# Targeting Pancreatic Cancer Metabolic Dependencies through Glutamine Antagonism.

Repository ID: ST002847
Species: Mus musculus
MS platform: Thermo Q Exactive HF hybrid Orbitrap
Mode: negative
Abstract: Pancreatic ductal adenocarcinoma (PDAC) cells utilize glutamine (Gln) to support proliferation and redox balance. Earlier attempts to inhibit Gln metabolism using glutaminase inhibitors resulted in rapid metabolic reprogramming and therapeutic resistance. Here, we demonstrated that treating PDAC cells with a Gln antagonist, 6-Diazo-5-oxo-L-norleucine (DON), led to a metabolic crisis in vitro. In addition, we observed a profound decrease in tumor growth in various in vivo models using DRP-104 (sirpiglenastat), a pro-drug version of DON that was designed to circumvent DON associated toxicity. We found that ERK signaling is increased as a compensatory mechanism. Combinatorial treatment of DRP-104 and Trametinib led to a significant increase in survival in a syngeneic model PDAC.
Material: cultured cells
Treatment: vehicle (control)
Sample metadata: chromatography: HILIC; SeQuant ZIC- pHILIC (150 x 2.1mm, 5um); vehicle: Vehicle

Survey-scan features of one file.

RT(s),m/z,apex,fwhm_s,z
771,127.9830,3.0e4,12,-
771,160.9611,2.7e4,14,-
771,420.9903,2.6e4,13,-
772,138.9788,4.7e4,6,-
772,171.0403,4.6e4,6,-
772,78.0157,3.8e4,7,-
772,140.0703,3.0e4,30,-
773,121.8947,3.8e4,5,-
773,305.9787,3.3e4,18,-
773,229.0713,3.3e4,13,-
773,185.0558,3.0e4,12,-
775,231.0267,1.0e5,12,-
775,77.9685,3.4e4,37,-
775,170.0197,2.8e4,13,-
776,138.9790,1.3e5,12,-
776,96.9508,7.5e4,20,-
776,536.0940,5.5e4,17,-
776,208.9338,4.4e4,13,-
777,94.9624,1.1e5,13,-
777,163.0720,3.3e4,12,-
777,174.9538,3.1e4,16,-
777,116.9271,3.0e4,25,-
779,95.9789,1.7e5,65,-
779,462.9424,3.0e4,12,-
779,254.9644,2.9e4,13,-
779,78.0165,2.7e4,7,-
779,160.9615,2.7e4,12,-
780,134.8641,1.4e5,25,-
780,94.9960,1.1e5,16,-
780,232.9239,8.0e4,13,-
780,193.0346,5.3e4,20,-
780,173.9566,4.6e4,15,-
780,168.0493,3.0e4,29,-
780,194.9389,3.0e4,21,-
780,185.0810,2.8e4,25,-
780,235.9528,2.7e4,15,-
782,94.9628,1.1e5,27,-
782,111.0075,3.4e4,29,-
782,76.9565,3.0e4,25,-
782,252.9566,2.8e4,19,-
782,228.0271,2.7e4,28,-
782,177.0395,2.7e4,29,-
782,127.9824,2.6e4,17,-
783,114.9350,1.8e5,26,-
783,116.9275,3.1e4,25,-
783,166.0140,2.9e4,41,-
783,169.0975,2.8e4,27,-
783,105.0363,2.8e4,6,-
784,107.9328,1.7e5,54,-
784,167.0567,3.1e4,20,-
785,219.0615,8.6e4,12,-
785,78.0388,6.3e4,13,-
785,362.0499,6.0e4,12,-
785,228.9501,5.9e4,13,-
785,229.0757,5.7e4,11,-
785,334.1756,4.3e4,8,-
785,530.1709,3.6e4,11,1
785,91.0371,3.3e4,22,-
785,78.0497,3.2e4,25,-
785,259.0995,2.7e4,9,-
787,459.0296,1.7e5,23,-
787,150.0299,9.4e4,9,-
787,116.9331,6.4e4,46,-
787,171.0052,5.6e4,12,-
787,78.0157,5.5e4,5,-
788,74.9896,1.7e5,137,-
788,121.9162,7.9e4,7,-
788,78.0152,5.7e4,9,-
788,172.0242,5.5e4,33,-
788,82.9529,5.4e4,30,-
788,78.0270,4.7e4,11,-
788,233.1539,3.6e4,28,-
788,171.0060,3.4e4,12,-
788,165.9780,3.1e4,28,-
789,377.0223,9.9e4,9,-
789,121.9381,7.6e4,7,-
789,689.1052,7.5e4,10,-
789,78.0376,6.8e4,11,-
789,121.8927,6.7e4,7,-
789,78.0154,6.6e4,10,-
789,515.0095,4.2e4,8,-
789,334.3814,4.1e4,12,-
789,331.7440,4.0e4,12,-
789,195.9997,3.7e4,42,-
789,78.0261,3.6e4,14,-
789,194.9052,3.4e4,25,-
789,585.0582,3.3e4,9,-
789,100.9842,3.0e4,63,-
789,166.0151,3.0e4,8,-
789,169.0974,2.9e4,12,-
789,121.9606,2.6e4,20,-
791,191.0189,1.5e5,20,-
791,503.0559,1.3e5,10,1
791,437.0314,5.3e4,10,-
791,587.0219,5.0e4,7,-
791,258.9461,4.7e4,11,-
791,91.0050,4.5e4,25,-
791,216.8296,3.5e4,122,-
791,336.9992,3.5e4,12,-
791,136.8618,3.4e4,11,-
791,114.9003,3.4e4,37,-
791,78.0039,3.3e4,15,-
791,161.0448,2.6e4,16,-
792,126.9037,1.1e5,51,-
792,489.0401,1.0e5,11,1
792,121.9170,9.8e4,14,-
792,241.0111,9.1e4,16,-
792,331.6271,8.1e4,8,-
792,334.5003,7.9e4,8,-
792,152.9944,5.2e4,11,-
792,157.1220,4.5e4,81,-
792,411.0349,3.8e4,12,-
794,453.0166,1.2e5,9,-
794,89.0415,7.6e4,73,-
794,416.9645,7.6e4,5,-
794,509.0120,6.5e4,5,-
794,472.9912,6.0e4,7,-
794,386.9546,5.8e4,7,-
794,429.0191,5.7e4,12,-
794,431.0259,4.4e4,7,-
794,252.9240,3.2e4,5,-
795,107.9328,1.9e5,19,-
795,78.9705,1.9e5,7,-
795,234.9129,9.2e4,7,-
795,94.9962,9.0e4,29,-
795,519.0497,8.3e4,8,-
795,259.0972,7.9e4,21,-
795,78.0384,7.6e4,7,-
795,308.9232,3.6e4,5,-
795,398.9546,3.0e4,8,-
795,448.9102,2.9e4,9,-
795,350.9327,2.9e4,7,-
795,165.9785,2.7e4,11,-
796,552.9567,1.5e5,10,1
796,431.0349,1.4e5,7,-
796,121.8954,9.3e4,17,-
796,311.1679,8.3e4,95,1
796,103.0023,7.4e4,9,-
796,339.1988,6.3e4,94,-
796,78.0386,6.2e4,7,-
796,550.9931,4.2e4,8,-
796,439.0203,2.9e4,7,-
796,378.9801,2.6e4,27,-
797,176.8917,1.7e5,5,-
797,121.9408,8.9e4,5,-
797,121.8970,8.8e4,5,-
797,265.1471,8.4e4,92,-
797,78.0394,8.1e4,7,-
797,529.0107,3.3e4,8,-
799,325.1832,7.7e4,97,-
799,196.8938,5.4e4,26,-
799,437.1753,3.6e4,16,-
800,78.9446,1.0e5,11,-
800,121.8943,8.8e4,9,-
800,380.9438,7.1e4,17,-
800,78.0265,7.0e4,16,-
800,78.0370,5.3e4,7,-
800,335.8779,5.2e4,42,-
800,78.0498,3.5e4,9,-
800,78.0044,3.3e4,12,-
800,172.0244,2.9e4,15,-
800,121.8722,2.8e4,25,-
802,436.8263,1.1e5,40,-
802,121.9387,9.3e4,5,-
802,135.9437,6.5e4,16,-
802,487.6594,5.5e4,11,-
802,91.0054,4.3e4,41,-
802,398.8844,2.9e4,17,-
802,261.0375,2.6e4,15,-
803,390.8991,1.4e5,17,-
803,121.9170,1.2e5,13,-
803,80.9621,9.8e4,22,-
803,308.0566,9.7e4,57,-
803,610.7970,8.3e4,21,-
803,78.0159,7.8e4,12,-
803,78.0269,6.9e4,17,-
803,534.8029,6.9e4,27,-
803,554.7782,4.1e4,7,-
803,78.0045,4.1e4,13,-
803,488.8755,3.3e4,12,-
803,298.8572,2.8e4,13,-
804,412.8809,1.3e5,34,-
804,78.0274,7.0e4,8,-
804,478.9200,6.9e4,19,-
804,336.8758,3.9e4,17,-
804,336.8853,3.6e4,13,-
806,176.8910,1.2e5,6,-
806,78.0160,9.3e4,10,-
806,316.8682,6.8e4,21,-
806,91.0365,4.5e4,55,-
806,78.0314,2.7e4,18,-
807,194.8952,1.5e5,14,-
807,78.0387,9.3e4,9,-
807,78.0501,4.2e4,15,-
807,157.1227,3.7e4,28,-
807,476.9565,3.2e4,13,-
808,121.9401,9.2e4,8,-
808,78.0280,7.6e4,11,-
808,135.9442,7.0e4,10,-
808,135.0177,6.2e4,21,-
